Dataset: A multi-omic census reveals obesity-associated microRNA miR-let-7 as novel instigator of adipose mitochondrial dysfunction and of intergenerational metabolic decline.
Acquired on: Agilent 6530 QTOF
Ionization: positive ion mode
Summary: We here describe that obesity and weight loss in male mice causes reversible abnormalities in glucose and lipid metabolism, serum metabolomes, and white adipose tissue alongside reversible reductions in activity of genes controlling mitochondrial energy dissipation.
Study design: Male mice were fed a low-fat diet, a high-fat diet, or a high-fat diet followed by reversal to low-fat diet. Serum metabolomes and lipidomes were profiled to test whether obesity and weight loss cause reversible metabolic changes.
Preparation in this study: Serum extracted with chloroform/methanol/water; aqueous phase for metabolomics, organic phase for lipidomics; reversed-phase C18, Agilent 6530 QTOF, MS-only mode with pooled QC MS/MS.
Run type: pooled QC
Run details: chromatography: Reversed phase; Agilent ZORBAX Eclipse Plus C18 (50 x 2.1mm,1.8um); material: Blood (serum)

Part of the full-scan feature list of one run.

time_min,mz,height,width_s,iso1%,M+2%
6.03,603.195,8.6e3,3,26,-
6.03,321.132,7.3e3,2,15,-
6.03,250.178,5.3e3,4,-,-
6.03,228.195,4.5e3,4,-,-
6.04,277.105,6.8e3,2,-,-
6.04,272.150,5.1e3,2,-,-
6.06,647.221,7.6e3,3,37,10
6.10,227.126,3.7e4,2,11,2
6.10,205.144,1.5e4,2,12,-
6.10,87.044,6.9e3,2,-,-
6.17,340.358,4.8e3,8,29,-
6.19,304.300,5.5e3,2,-,-
6.20,256.300,7.0e4,2,18,2
6.23,158.154,2.8e4,2,11,-
6.25,244.134,9.9e3,2,19,-
6.26,340.358,7.4e3,2,23,-
6.32,371.327,4.4e3,3,27,-
6.33,298.347,6.8e3,2,21,-
6.33,271.188,4.9e3,2,-,-
6.37,380.256,9.3e3,3,-,-
6.38,423.236,4.6e3,5,30,-
6.40,261.147,5.6e3,2,-,-
6.41,177.055,3.2e4,2,11,-
6.41,223.097,2.3e4,2,16,-
6.41,149.024,1.1e4,2,12,-
6.43,457.160,4.4e3,2,-,-
6.45,284.332,6.5e3,2,26,-
6.46,409.178,7.7e3,2,21,-
6.46,235.134,5.3e3,2,-,-
6.50,495.127,6.0e3,2,28,10
6.52,326.379,1.8e5,2,24,3
6.54,121.051,4.3e4,163,-,-
6.54,485.191,8.4e3,3,29,-
6.54,480.234,5.5e3,4,22,9
6.55,501.165,5.2e3,4,28,-
6.59,430.390,6.0e3,2,27,-
6.60,494.325,5.3e3,3,-,-
6.68,485.190,1.2e4,3,28,-
6.68,480.235,7.9e3,3,33,-
6.68,501.164,5.5e3,4,31,18
6.69,520.340,5.6e3,2,-,-
6.70,337.235,1.4e4,4,22,-
6.70,332.280,6.4e3,2,-,-
6.75,544.342,1.3e4,2,32,8
6.75,307.189,1.1e4,5,22,-
6.75,544.339,1.2e4,4,35,9
6.78,104.107,2.7e4,5,7,-
6.78,520.341,4.1e4,3,27,7
6.78,542.322,1.4e4,3,34,-
6.90,200.202,4.7e3,2,-,-
6.96,101.075,5.0e3,90,-,-
6.96,496.341,7.2e3,4,31,-
6.99,312.229,4.5e3,2,-,-
6.99,267.173,2.1e5,2,13,-
6.99,289.154,6.1e4,2,13,-
6.99,98.984,4.8e4,2,-,-
6.99,211.110,4.2e4,2,10,2
6.99,533.336,2.1e4,2,27,6
6.99,155.047,1.8e4,2,7,-
7.00,368.424,1.4e4,3,25,4
7.02,64.017,1.8e4,95,-,-
7.02,243.136,5.8e3,2,-,-
7.13,496.341,3.1e4,5,28,6
7.13,518.323,1.4e4,5,30,8
7.15,104.107,2.6e4,10,7,-
7.16,335.221,5.0e3,5,24,-
7.25,383.205,1.6e5,2,20,3
7.25,361.223,5.4e4,2,19,4
7.25,399.179,2.5e4,2,-,-
7.25,378.249,2.1e4,2,21,6
7.25,743.421,6.4e3,2,46,-
7.25,406.280,4.5e3,2,-,-
7.25,259.156,4.5e3,2,-,-
7.28,144.982,6.0e4,4,5,45
7.28,103.956,1.6e4,4,-,-
7.28,102.128,9.9e3,73,-,-
7.28,105.954,6.5e3,3,-,-
7.30,279.159,1.1e4,2,21,-
7.32,233.193,6.3e3,2,17,-
7.43,522.354,4.6e3,7,-,-
7.47,810.556,8.4e3,4,53,13
7.49,766.530,1.2e4,3,51,15
7.51,722.505,1.2e4,3,45,14
7.53,678.478,1.2e4,3,38,10
7.54,634.453,7.6e3,4,40,11
7.54,403.234,8.8e3,2,25,-
7.55,425.216,1.6e4,2,25,6
7.56,590.427,5.5e3,4,42,-
7.58,546.400,5.4e3,3,34,-
7.73,899.441,8.2e3,6,53,19
7.73,894.486,5.1e3,3,57,-
7.88,398.234,6.8e3,2,27,-
7.96,256.300,4.6e3,40,23,-
7.98,468.392,6.9e3,3,34,-
7.98,341.267,9.3e3,3,20,-
7.99,336.311,1.8e4,2,19,-
7.99,380.338,1.7e4,2,25,4
7.99,424.364,1.2e4,3,27,-
7.99,319.285,8.4e3,2,26,-
7.99,385.293,7.4e3,2,23,-
7.99,363.312,4.8e3,3,-,-
8.02,419.317,4.1e5,32,28,5
8.02,293.175,6.1e3,34,25,-
8.02,100.076,3.8e4,100,-,-
8.02,149.023,1.3e4,17,-,-
8.02,433.331,9.2e3,15,33,-
8.02,127.148,9.0e3,22,12,-
8.02,275.165,8.0e3,16,-,-
8.02,71.086,5.2e3,20,-,-
8.12,859.605,5.4e3,8,-,-
8.18,226.951,1.1e4,5,-,-
8.20,441.296,4.9e4,12,28,-
8.20,243.940,4.5e3,2,-,-
8.20,859.598,9.9e3,5,63,22
8.21,192.943,5.5e3,2,-,-
8.22,107.966,2.9e4,2,-,-
8.22,158.963,1.2e4,6,4,-
8.23,64.016,7.1e4,8,3,-
8.23,217.103,6.5e3,2,11,-
8.23,80.948,1.0e4,1,-,-
8.24,311.125,1.1e4,2,11,-
8.24,216.921,6.4e3,2,-,-
8.25,90.977,2.9e4,4,1,-
8.26,226.952,4.3e4,5,5,2
8.26,770.850,7.3e3,4,14,-
8.26,294.939,7.0e3,6,-,-
8.27,430.914,1.3e4,5,9,-
8.27,566.888,9.4e3,5,-,-
8.27,702.861,7.9e3,4,14,6
8.27,906.824,6.3e3,3,14,-
8.27,838.838,5.5e3,4,-,-
8.27,974.810,5.1e3,3,20,8
8.27,362.926,1.2e4,6,7,-
8.27,634.875,8.7e3,5,13,6
8.29,357.148,1.1e4,3,19,6
8.29,425.135,5.6e3,4,26,-
8.29,493.122,4.5e3,3,19,9
8.31,922.010,2.9e4,4,22,-
8.34,371.163,6.9e3,2,21,-
8.34,130.159,4.6e3,3,9,-
8.35,406.204,5.6e3,2,-,-
8.35,228.269,1.2e4,2,15,-
8.35,340.357,6.0e3,2,31,-
8.35,342.373,5.2e3,2,23,-
8.36,256.300,1.3e4,2,23,-
8.36,326.379,4.1e4,2,22,3
8.36,284.332,6.6e3,2,-,-
8.40,457.277,5.2e3,27,-,-
8.43,149.023,9.4e3,57,12,-
8.44,420.320,6.7e4,68,-,-
8.45,419.317,2.4e5,68,-,-
8.45,421.322,1.2e4,68,-,-
8.45,127.148,5.5e3,68,-,-
8.55,275.165,5.7e3,60,21,-
8.63,368.425,7.4e3,4,28,-
8.89,103.956,1.1e4,73,-,-
8.94,433.331,1.3e4,64,-,-
9.05,146.980,1.8e4,74,-,-
9.05,101.075,5.0e3,79,-,-
9.06,144.982,4.0e4,74,-,-
9.07,105.954,5.0e3,75,-,-
9.13,102.128,1.1e4,64,-,-
9.51,98.962,7.7e3,8,-,-
9.52,184.986,8.1e4,6,7,37
9.52,143.959,2.9e4,6,-,-
9.52,99.969,1.7e4,7,-,-
9.52,145.957,1.1e4,7,-,-
9.52,140.996,1.1e4,5,-,-
9.52,101.965,7.6e3,5,-,-
9.52,188.979,4.4e3,7,-,-
9.53,91.506,1.3e4,8,-,-
9.53,69.995,4.8e3,7,-,-
9.53,90.508,3.2e4,9,-,-
9.54,457.273,7.7e3,25,-,-
9.54,100.076,3.3e4,76,-,-
9.57,859.606,5.2e3,7,65,20
9.60,125.986,2.1e4,6,-,-
9.60,167.013,9.4e3,6,-,-
9.62,81.522,6.2e3,6,-,-
9.62,84.960,5.2e3,7,-,-
9.62,61.008,4.9e3,6,-,-
9.64,271.917,4.5e3,7,-,-
9.71,287.890,1.2e4,7,-,-
9.71,97.969,1.1e4,17,-,-
9.72,141.959,5.9e4,18,-,-
9.72,182.985,3.5e4,17,10,-
9.77,172.956,1.8e4,3,9,33
9.77,131.930,9.4e3,3,5,39
9.79,199.979,5.6e3,4,-,-
9.82,287.889,6.8e3,9,-,-
